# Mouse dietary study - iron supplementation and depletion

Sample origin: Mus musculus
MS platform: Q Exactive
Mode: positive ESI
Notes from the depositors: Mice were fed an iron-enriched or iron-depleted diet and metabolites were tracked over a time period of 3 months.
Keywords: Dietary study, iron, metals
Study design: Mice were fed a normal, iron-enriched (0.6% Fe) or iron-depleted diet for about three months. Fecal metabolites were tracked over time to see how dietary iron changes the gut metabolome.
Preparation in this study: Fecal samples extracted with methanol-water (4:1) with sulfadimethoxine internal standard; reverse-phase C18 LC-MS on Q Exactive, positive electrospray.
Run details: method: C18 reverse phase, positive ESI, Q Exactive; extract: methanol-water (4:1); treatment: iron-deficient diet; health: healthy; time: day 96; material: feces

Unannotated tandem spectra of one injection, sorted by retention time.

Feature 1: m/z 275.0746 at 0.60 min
MAIN PEAKS, 25-100%: 159.028 275.074. OTHER PEAKS, 0-25%: 115.037 234.122 125.071 84.081 84.045 239.055 126.092 193.882 84.960 257.064 160.821 183.026 215.143 162.082 257.787 97.028.

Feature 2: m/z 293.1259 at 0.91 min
MAIN PEAKS, 25-100%: 293.123 145.076. OTHER PEAKS, 0-25%: 275.111 247.117 135.053 232.108 169.059 152.080 90.978 276.092 151.048 258.082 161.032 147.053 161.072 200.841 84.082.

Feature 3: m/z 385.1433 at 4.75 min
MAIN PEAKS, 25-100%: 180.102 303.171. OTHER PEAKS, 0-25%: 124.076 138.092.

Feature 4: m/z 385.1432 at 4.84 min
MAIN PEAKS, 25-100%: 180.102 303.171. OTHER PEAKS, 0-25%: 124.076 138.092.

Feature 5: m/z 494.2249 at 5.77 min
MAIN PEAKS, 25-100%: 494.226 202.084. OTHER PEAKS, 0-25%: 369.142 325.152 147.066 313.152 184.074 146.058 309.264 309.293 327.172 297.009 381.362 194.786.

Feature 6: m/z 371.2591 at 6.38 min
MAIN PEAKS, 25-100%: 353.248 371.256. OTHER PEAKS, 0-25%: 159.117 335.238 157.102 95.086 197.133 211.148 213.164 145.102 147.118 93.071 173.133 183.118 107.086 225.164 185.133 133.102 105.071 119.086 325.252 135.117 171.117 209.133 81.071 121.101 253.195 175.112 229.158 239.179 215.143 252.187 307.242 276.206 187.149 216.218.

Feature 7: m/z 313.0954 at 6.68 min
MAIN PEAKS, 25-100%: 313.095. OTHER PEAKS, 0-25%: 192.911 248.900 266.912 267.175 210.922 84.961.

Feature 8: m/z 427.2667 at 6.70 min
MAIN PEAKS, 25-100%: 427.267 374.278 356.267. OTHER PEAKS, 0-25%: 262.189 338.257 248.173 159.117 147.117 160.120 107.086 214.167 261.185 320.245 161.133 232.179 145.102 148.121 247.170 260.174 162.136 146.105 213.165 373.271 119.086 133.102 208.142 200.153 105.070 95.086 212.152 81.071 207.138 236.173 121.102 134.105 173.133.

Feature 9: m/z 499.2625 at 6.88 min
MAIN PEAKS, 25-100%: 453.259 431.277 90.977. OTHER PEAKS, 0-25%: 417.239 435.248 355.264 159.117 494.289 81.071 161.133 107.086 121.102 105.070.

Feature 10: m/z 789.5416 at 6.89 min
MAIN PEAKS, 25-100%: 327.232 253.195 345.243. OTHER PEAKS, 0-25%: 355.263 309.220 281.226 159.117 147.117 373.273 145.102 251.179 363.253 217.123 171.117 161.133 271.206 337.252 219.139 254.203 157.102 173.133 81.071 245.154 135.117 105.071 213.164 231.138 107.086 233.155 199.149 207.139 185.133 193.123 133.102 147.106.

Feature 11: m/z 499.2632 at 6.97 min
MAIN PEAKS, 25-100%: 453.259 90.977 431.277. OTHER PEAKS, 0-25%: 226.953 75.027 355.263 417.239 435.250 205.944 489.141 133.032.

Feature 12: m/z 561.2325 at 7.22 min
MAIN PEAKS, 25-100%: 515.230 431.278. OTHER PEAKS, 0-25%: 469.223 533.245 515.587 487.234 305.718 400.107 505.242 78.997.

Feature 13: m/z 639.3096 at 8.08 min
MAIN PEAKS, 25-100%: 224.066 335.135 639.313 212.066 337.150 347.134. OTHER PEAKS, 0-25%: 313.153 211.058 435.249 315.169 349.151 619.300 210.051 202.085 309.337 183.016.

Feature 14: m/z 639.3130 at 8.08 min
MAIN PEAKS, 25-100%: 224.066 335.134 639.313 337.150 212.066 347.134. OTHER PEAKS, 0-25%: 313.154 435.251 315.168 211.058 619.309 349.151 298.896 628.650 210.050 455.525 613.237 325.087 184.192 161.120 99.042 309.296.

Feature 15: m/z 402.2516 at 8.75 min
MAIN PEAKS, 25-100%: 313.205 402.254 295.194. OTHER PEAKS, 0-25%: 331.216 394.184 130.018 273.221 107.046.

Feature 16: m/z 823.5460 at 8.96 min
MAIN PEAKS, 25-100%: 449.258 431.248 823.540 413.236. OTHER PEAKS, 0-25%: 467.270 395.226 627.394 472.275 285.707 239.884 78.886.

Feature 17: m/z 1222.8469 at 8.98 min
MAIN PEAKS, 25-100%: 437.264 438.268. OTHER PEAKS, 0-25%: 830.559 829.558.

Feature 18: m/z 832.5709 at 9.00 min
MAIN PEAKS, 25-100%: 299.258 440.278 422.267. OTHER PEAKS, 0-25%: 268.264 379.227 155.011 439.270 95.086 109.102 91.920 198.054 83.086 223.031 216.064 100.002 270.056 194.081 460.762 488.780 123.118 121.881.

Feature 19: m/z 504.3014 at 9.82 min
MAIN PEAKS, 25-100%: 461.265 341.306. OTHER PEAKS, 0-25%: 443.254 504.303 120.967 195.003 381.297 176.992 145.998 486.363 95.086 164.009 85.102 81.071 363.288.

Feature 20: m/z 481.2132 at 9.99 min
MAIN PEAKS, 25-100%: 345.238. OTHER PEAKS, 0-25%: 327.290 155.010 95.086 171.081 81.071 93.071 121.102 165.091 413.224 109.102 463.280 85.102 149.097 83.086 166.094 107.086 445.329 101.060 119.086 135.117 131.087 91.055 129.056 223.170 111.045 329.248 161.133 163.149 133.102 79.055 335.296 463.344.

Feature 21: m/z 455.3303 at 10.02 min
MAIN PEAKS, 25-100%: 455.336 115.037. OTHER PEAKS, 0-25%: 363.288 109.102 107.086 95.086 437.344 121.102 81.071 147.117 119.086 165.092 175.149 135.118 123.117 133.102.

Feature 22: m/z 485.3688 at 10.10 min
MAIN PEAKS, 25-100%: 321.277 187.037 485.364.

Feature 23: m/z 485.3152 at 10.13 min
MAIN PEAKS, 25-100%: 321.277 485.318 187.037. OTHER PEAKS, 0-25%: 262.155 203.032.

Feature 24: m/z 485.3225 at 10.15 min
MAIN PEAKS, 25-100%: 321.277 187.037. OTHER PEAKS, 0-25%: 123.042 313.274 81.070 209.964 335.068 95.086 245.150 152.134 241.737 88.949.

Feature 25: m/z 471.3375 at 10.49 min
MAIN PEAKS, 25-100%: 471.343. OTHER PEAKS, 0-25%: 445.356 90.977 95.086 427.346 453.295 325.212 299.258 119.086 435.325 109.102 404.488 441.078 255.926.

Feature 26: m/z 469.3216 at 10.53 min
MAIN PEAKS, 25-100%: 443.350 425.340. OTHER PEAKS, 0-25%: 188.071 451.318 187.037 159.092 205.098 454.334 146.061 188.045 401.244 305.304 466.366 323.278 187.076 213.205 266.198 223.088.

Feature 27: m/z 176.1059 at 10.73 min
MAIN PEAKS, 25-100%: 135.079 134.072 176.106. OTHER PEAKS, 0-25%: 94.053 82.053 108.069 93.045 153.090 95.061 136.075 109.040 149.083 96.045 120.056 161.082 86.024 108.057 136.087.

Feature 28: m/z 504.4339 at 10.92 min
MAIN PEAKS, 25-100%: 428.365 165.091. OTHER PEAKS, 0-25%: 164.083 446.376 205.122 166.095 427.357 81.071 429.366 95.086 97.102 136.089 93.121 119.896 126.918 163.112.

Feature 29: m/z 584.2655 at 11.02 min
MAIN PEAKS, 25-100%: 299.139 286.131. OTHER PEAKS, 0-25%: 584.263 227.118 211.086 224.108 271.142 285.122 271.110 298.130 269.104 297.124 511.232 525.250 213.103 499.746 251.725 156.822 533.664 241.131 511.705 145.185 90.866.

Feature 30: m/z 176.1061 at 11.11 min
MAIN PEAKS, 25-100%: 135.079 134.072 176.106. OTHER PEAKS, 0-25%: 94.053 82.053 108.069 93.045 95.061 153.090 109.040 136.075 161.082 120.056 136.087 96.045 149.082.

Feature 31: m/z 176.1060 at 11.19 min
MAIN PEAKS, 25-100%: 135.079 134.071 176.106. OTHER PEAKS, 0-25%: 94.053 82.053 108.069 93.045 95.061 153.090 109.040 136.074 161.082 96.045 120.056 149.082.

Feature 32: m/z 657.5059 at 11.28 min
MAIN PEAKS, 25-100%: 657.508. OTHER PEAKS, 0-25%: 445.367 235.131 517.389 485.399 565.462 195.101 331.225 557.418 115.037 489.428 264.270 548.784 95.086.

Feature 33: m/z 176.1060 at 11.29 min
MAIN PEAKS, 25-100%: 135.079 134.072 176.106. OTHER PEAKS, 0-25%: 94.053 82.053 108.069 93.045 153.090 95.061 136.075 109.040 161.082 120.056 96.045 149.082 136.087 126.043.

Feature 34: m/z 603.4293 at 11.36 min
MAIN PEAKS, 25-100%: 603.434 324.204 267.133. OTHER PEAKS, 0-25%: 585.482 116.993 77.969 281.148 103.985 131.008 253.117 323.196 213.087 173.055 97.102 105.070 81.071 227.103 89.969 190.865 95.086.

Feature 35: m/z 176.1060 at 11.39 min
MAIN PEAKS, 25-100%: 135.079 134.072 176.106. OTHER PEAKS, 0-25%: 94.053 82.053 93.045 108.069 95.061 153.090 109.040 136.075 161.082 120.056 96.045 136.087 149.082 126.043.

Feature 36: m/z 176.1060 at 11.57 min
MAIN PEAKS, 25-100%: 135.079 134.072 176.106. OTHER PEAKS, 0-25%: 94.053 82.053 93.045 108.069 153.090 95.061 109.040 96.045 136.074 161.082 120.056 136.087.

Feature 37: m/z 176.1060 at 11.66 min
MAIN PEAKS, 25-100%: 135.079 134.072 176.106. OTHER PEAKS, 0-25%: 94.053 82.053 108.069 93.045 95.061 153.090 109.040 136.075 96.045 161.083 120.056 136.087 149.082.

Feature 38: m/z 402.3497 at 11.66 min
MAIN PEAKS, 25-100%: 402.349 177.091 137.060 138.068. OTHER PEAKS, 0-25%: 136.052 150.068 163.076 191.107 83.086 192.114 97.102 108.057 121.065 149.060 149.096 111.117 124.052 109.065 123.044 206.130 85.102 159.081 151.076 110.073 81.071 276.209 262.192 359.294.

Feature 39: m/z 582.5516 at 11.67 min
MAIN PEAKS, 25-100%: 264.269. OTHER PEAKS, 0-25%: 252.269 282.279 564.535 528.514 546.526 82.066 516.512 81.071 121.102 95.086 93.071 109.102 83.086 79.055 96.081 135.117.

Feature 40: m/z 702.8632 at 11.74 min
MAIN PEAKS, 25-100%: 226.952 158.964 90.977. OTHER PEAKS, 0-25%: 362.927 430.913 294.939 636.296 309.684 280.799.
